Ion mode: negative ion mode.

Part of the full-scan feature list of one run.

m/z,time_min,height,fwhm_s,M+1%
117.929,13.18,2.7e1,44,-
311.174,13.25,2.5e1,12,-
160.892,13.28,1.8e1,11,-
309.172,13.32,2.4e1,11,-
713.182,13.32,2.4e1,23,-
156.897,13.35,2.3e1,8,-
485.289,13.37,2.8e1,16,-
714.200,13.40,1.7e1,21,-
309.179,13.43,2.9e1,8,-
159.893,13.45,1.8e1,50,-
144.926,13.57,2.0e1,14,-
162.897,13.62,2.4e1,5,-
100.935,13.74,4.4e1,91,-
162.893,13.76,2.3e1,23,-
160.895,13.83,2.0e1,43,-
144.922,13.86,2.2e1,28,-
174.868,13.86,2.1e1,27,-
637.161,13.86,2.0e1,6,-
485.284,13.88,2.3e1,17,-
713.185,13.89,3.4e1,6,53
156.894,14.11,2.0e1,5,-
925.248,14.13,2.3e1,19,-
713.185,14.17,3.0e1,7,-
485.280,14.20,2.2e1,8,-
117.925,14.22,2.4e1,18,-
162.894,14.23,2.2e1,39,-
714.195,14.39,1.8e1,18,61
144.923,14.40,2.3e1,8,-
714.200,14.52,2.9e1,14,-
160.895,14.52,1.7e1,9,-
117.928,14.61,2.6e1,54,-
353.204,14.74,1.8e1,15,-
713.195,14.76,4.5e1,7,-
144.925,14.90,2.1e1,33,-
927.229,14.93,1.7e1,4,-
134.894,14.95,1.7e1,12,-
1001.260,14.98,1.8e1,7,-
353.204,15.05,2.7e1,11,-
162.895,15.10,2.9e1,53,-
112.986,15.12,4.4e1,43,-
925.228,15.14,8.5e1,7,-
1001.273,15.14,2.2e1,11,-
159.898,15.14,2.0e1,19,-
116.927,15.22,2.5e2,151,-
811.188,15.27,2.2e1,13,-
457.322,15.29,4.2e1,7,-
159.893,15.29,2.2e1,29,-
101.934,15.32,1.9e1,11,-
789.211,15.34,3.2e1,10,-
114.935,15.34,2.5e1,20,-
113.928,15.36,2.5e1,34,-
164.896,15.36,1.7e1,27,-
927.238,15.37,4.4e1,20,-
156.896,15.37,2.0e1,14,-
789.225,15.39,3.2e1,20,-
593.169,15.39,2.1e1,19,-
1002.275,15.39,2.0e1,11,-
805.202,15.41,2.0e1,10,-
117.928,15.44,5.6e1,50,-
1002.258,15.46,2.7e1,5,-
638.152,15.46,2.2e1,16,-
1001.296,15.48,2.9e1,9,-
713.188,15.49,1.1e2,76,-
114.935,15.51,2.6e1,11,-
182.992,15.51,2.4e1,18,-
811.193,15.51,2.2e1,13,-
714.193,15.54,6.3e1,36,-
101.936,15.54,2.2e1,18,-
118.928,15.54,1.8e1,9,-
981.258,15.54,1.7e1,9,-
637.153,15.56,3.6e1,37,-
926.241,15.59,8.9e1,74,-
715.196,15.61,3.8e1,8,-
925.240,15.66,1.4e2,63,-
805.210,15.66,1.8e1,14,-
715.183,15.68,4.3e1,7,-
827.168,15.68,1.8e1,11,-
811.172,15.70,1.9e1,29,-
293.180,15.70,1.8e1,13,-
638.162,15.70,1.7e1,13,-
117.928,15.75,6.2e1,30,-
637.165,15.75,3.6e1,14,-
182.991,15.75,2.7e1,8,-
790.222,15.75,2.1e1,7,-
1001.270,15.78,3.0e1,21,-
485.297,15.78,2.7e1,9,-
114.938,15.78,2.1e1,11,-
118.929,15.80,1.9e1,17,-
789.221,15.82,3.1e1,21,-
714.195,15.83,4.7e1,6,-
716.199,15.83,1.8e1,11,-
805.223,15.83,1.8e1,6,-
325.190,15.85,3.0e1,46,-
114.935,15.87,2.3e1,26,-
499.363,15.90,1.9e1,10,-
715.188,15.92,3.5e1,20,-
805.212,15.92,2.0e1,8,55
927.250,15.93,3.3e1,26,-
714.189,15.95,4.1e1,30,-
485.282,15.99,2.1e1,5,-
593.156,15.99,1.7e1,17,-
134.896,16.02,1.9e1,32,-
200.862,16.05,3.5e1,17,-
132.925,16.10,1.9e1,42,-
134.899,16.16,1.9e1,8,-
485.294,16.17,1.9e1,12,-
637.154,16.19,2.7e1,8,-
715.182,16.21,2.4e1,9,-
199.852,16.26,2.5e1,20,-
926.246,16.31,4.7e1,9,-
201.862,16.33,1.9e1,7,-
113.927,16.34,4.8e1,105,-
234.820,16.43,2.0e1,11,-
200.860,16.44,9.3e1,67,-
926.238,16.46,3.1e1,13,-
144.925,16.46,2.0e1,32,-
117.925,16.48,6.0e1,100,-
485.288,16.50,1.8e1,12,-
100.934,16.51,2.0e2,109,-
101.934,16.51,3.9e1,82,-
713.200,16.55,2.6e1,17,-
116.189,16.55,2.3e1,42,-
115.919,16.58,4.4e2,159,-
201.858,16.68,2.4e1,17,-
925.225,16.82,2.6e1,19,-
132.925,16.85,1.7e1,30,-
199.853,16.94,2.1e1,11,-
452.413,17.02,3.0e1,4,-
713.181,17.07,2.2e1,4,-
199.855,17.11,2.9e1,15,-
925.241,17.14,2.8e1,26,-
293.185,17.14,2.5e1,7,-
201.859,17.18,2.4e1,10,-
368.983,17.19,2.2e1,9,-
201.862,17.24,2.6e1,8,-
713.174,17.33,1.9e1,12,-
925.243,17.40,3.4e1,8,-
293.181,17.43,4.0e1,31,-
926.261,17.45,1.7e1,13,-
182.990,17.52,8.7e1,79,-
925.235,17.57,2.7e1,13,-
114.938,17.65,2.0e1,9,-
626.877,17.67,2.1e1,6,-
101.931,17.67,1.9e1,16,-
588.900,17.69,4.4e1,9,-
656.889,17.69,3.6e1,7,-
144.924,17.69,3.1e1,16,-
248.962,17.70,9.3e1,9,-
384.938,17.70,5.8e1,8,-
452.925,17.70,5.6e1,9,-
792.870,17.70,2.8e1,6,-
740.856,17.72,2.4e1,6,-
157.013,17.72,2.4e1,10,-
292.988,17.72,2.3e1,8,-
112.986,17.74,2.6e2,90,-
925.239,17.75,4.6e1,6,60
129.977,17.75,2.2e1,8,-
713.187,17.77,3.9e1,8,-
274.862,17.84,6.9e1,13,-
387.796,17.84,4.6e1,9,-
103.921,17.89,6.2e1,11,-
303.862,17.89,3.1e1,9,-
757.570,17.91,5.1e1,7,-
504.727,17.91,3.3e1,9,-
556.707,17.91,3.1e1,6,-
883.510,17.91,1.8e1,7,-
391.789,17.92,6.5e1,12,-
656.667,17.92,5.3e1,6,-
535.724,17.92,3.7e1,4,-
802.541,17.92,2.9e1,5,-
792.579,17.92,2.8e1,9,-
735.569,17.92,2.4e1,10,-
307.858,17.94,1.6e2,10,16
469.787,17.94,1.4e2,11,15
420.785,17.94,9.1e1,8,-
217.863,17.94,8.5e1,11,-
572.712,17.94,7.6e1,10,-
681.611,17.94,4.6e1,5,-
173.872,17.94,3.2e1,12,-
467.788,17.94,2.6e1,10,-
647.639,17.94,2.5e1,7,-
352.856,17.96,2.8e2,9,11
102.950,17.96,1.2e2,10,-
453.786,17.96,8.5e1,10,-
615.712,17.96,8.4e1,10,-
262.862,17.96,8.1e1,12,-
541.711,17.96,6.9e1,10,-
687.629,17.96,6.2e1,8,-
658.640,17.96,6.1e1,10,-
350.865,17.96,4.9e1,8,-
263.866,17.96,4.7e1,8,-
543.718,17.96,3.3e1,6,-
946.420,17.96,3.0e1,8,-
876.490,17.96,3.0e1,6,-
174.879,17.96,2.6e1,13,-
146.939,17.98,1.7e2,12,-
190.930,17.98,1.6e2,11,-
644.630,17.98,4.9e1,7,-
525.705,17.98,4.6e1,7,-
686.614,17.98,2.5e1,15,-
642.623,17.99,5.0e1,7,-
216.830,18.01,3.1e1,6,-
747.534,18.01,1.9e1,7,-
422.754,18.03,7.6e1,6,-
713.538,18.03,3.6e1,5,-
338.860,18.03,3.5e1,6,-
188.887,18.03,2.6e1,15,-
143.901,18.03,2.5e1,16,-
566.656,18.04,6.6e1,7,-
190.888,18.04,4.4e1,14,-
144.899,18.04,3.3e1,15,-
249.813,18.04,2.5e1,10,-
145.900,18.04,2.2e1,13,-
493.667,18.04,2.1e1,8,-
842.461,18.04,2.1e1,9,-
148.901,18.04,2.0e1,17,-
838.472,18.04,1.7e1,11,-
564.641,18.06,6.1e1,14,-
146.899,18.06,4.5e1,12,-
639.593,18.06,2.9e1,6,-
333.769,18.06,2.8e1,10,-
728.583,18.06,2.4e1,9,-
494.678,18.06,2.2e1,6,-
219.833,18.06,2.2e1,6,-
758.543,18.06,2.0e1,6,-
418.750,18.08,4.6e1,9,-
300.791,18.08,3.5e1,16,-
406.718,18.08,2.8e1,7,-
184.893,18.08,2.4e1,19,-
140.902,18.08,2.4e1,12,-
524.620,18.08,2.2e1,8,-
365.721,18.08,2.2e1,9,-
552.598,18.08,1.9e1,6,-
305.791,18.09,6.7e1,12,-
450.696,18.09,5.2e1,12,-
359.720,18.09,3.8e1,18,-
363.723,18.09,3.1e1,5,-
453.691,18.09,3.0e1,5,-
161.896,18.11,6.8e1,43,-
217.827,18.11,3.0e1,9,-
571.631,18.11,2.4e1,8,-
399.714,18.11,1.7e1,12,-
307.795,18.13,5.3e1,15,-
664.512,18.13,3.7e1,6,-
358.727,18.13,3.3e1,22,-
591.583,18.13,2.6e1,6,-
589.595,18.13,2.4e1,6,-
410.716,18.13,2.1e1,9,-
400.709,18.13,1.8e1,6,-
189.887,18.13,1.7e1,11,-
449.698,18.15,4.9e1,11,-
360.721,18.15,4.1e1,14,-
296.793,18.15,1.8e1,9,-
156.896,18.16,8.4e1,63,-
306.787,18.16,6.5e1,13,-
418.745,18.16,3.3e1,9,-
364.727,18.16,2.7e1,7,-
216.826,18.16,2.2e1,18,-
308.787,18.18,5.8e1,24,-
248.942,18.18,3.8e1,20,-
361.726,18.18,3.4e1,12,-
218.831,18.18,2.8e1,17,-
593.584,18.18,2.3e1,11,-
435.666,18.18,2.3e1,7,-
307.792,18.20,6.2e1,14,-
303.788,18.20,4.8e1,11,-
307.862,18.20,3.0e1,10,-
302.789,18.23,7.1e1,19,-
713.525,18.23,3.0e1,7,-
596.596,18.23,2.0e1,5,-
164.897,18.25,6.7e1,44,-
246.941,18.25,3.2e1,14,-
160.894,18.26,1.0e2,79,-
303.793,18.26,4.3e1,8,-
404.719,18.28,2.2e1,5,-
250.946,18.30,4.4e1,15,-
362.725,18.30,2.9e1,8,-
247.943,18.30,2.3e1,17,-
445.691,18.30,2.0e1,9,-
296.784,18.30,1.9e1,10,-
305.792,18.32,5.6e1,9,-
407.723,18.32,2.0e1,10,-
306.790,18.33,6.1e1,33,-
394.843,18.33,2.1e1,8,-
298.787,18.33,1.9e1,13,-
592.591,18.35,2.3e1,8,-
448.692,18.37,3.0e1,10,-
310.790,18.37,2.2e1,8,-
523.622,18.40,1.7e1,10,-
304.795,18.42,6.2e1,10,-
217.831,18.43,2.4e1,9,-
307.795,18.45,4.9e1,7,-
302.784,18.45,4.8e1,7,-
140.903,18.45,1.8e1,14,-
357.724,18.45,1.7e1,11,-
246.937,18.47,4.8e1,5,-
352.861,18.49,2.5e1,11,-
361.716,18.49,1.9e1,13,-
218.835,18.50,1.8e1,18,-
393.850,18.52,1.8e1,10,-
392.826,18.59,2.5e1,11,-
161.895,18.60,5.2e1,44,-
248.940,18.60,4.8e1,20,-
301.797,18.62,2.6e1,8,-
217.844,18.62,1.8e1,5,-
302.791,18.64,5.1e1,26,-
137.012,18.64,1.8e1,11,-
247.938,18.66,2.2e1,32,-
352.863,18.67,2.4e1,9,-
246.941,18.69,4.3e1,14,-
394.830,18.71,1.9e1,12,-
305.795,18.72,3.7e1,10,-
307.796,18.72,3.3e1,10,-
247.942,18.72,2.0e1,8,-
304.794,18.74,4.3e1,8,-
305.788,18.76,4.3e1,18,-
299.790,18.76,2.0e1,8,-
250.944,18.77,4.8e1,30,-
246.936,18.86,3.4e1,9,-
394.832,18.88,1.9e1,8,-
392.828,18.88,1.8e1,5,-
146.901,18.94,2.2e1,15,-
246.941,18.98,4.1e1,12,-
308.789,18.98,2.9e1,8,-
303.792,18.98,2.6e1,9,-
306.791,19.00,3.4e1,4,-
248.944,19.03,4.2e1,18,-
300.792,19.05,2.9e1,7,-
304.790,19.08,3.9e1,28,-
306.790,19.10,3.3e1,13,-
303.794,19.10,2.1e1,9,-
310.787,19.10,2.0e1,9,-
137.011,19.13,2.3e1,6,-
307.787,19.15,2.2e1,11,-
248.940,19.20,4.9e1,28,-
301.785,19.22,2.0e1,5,-
246.937,19.23,4.4e1,10,-
302.787,19.28,4.7e1,24,-
303.789,19.34,1.9e1,11,-
306.784,19.35,3.2e1,9,-
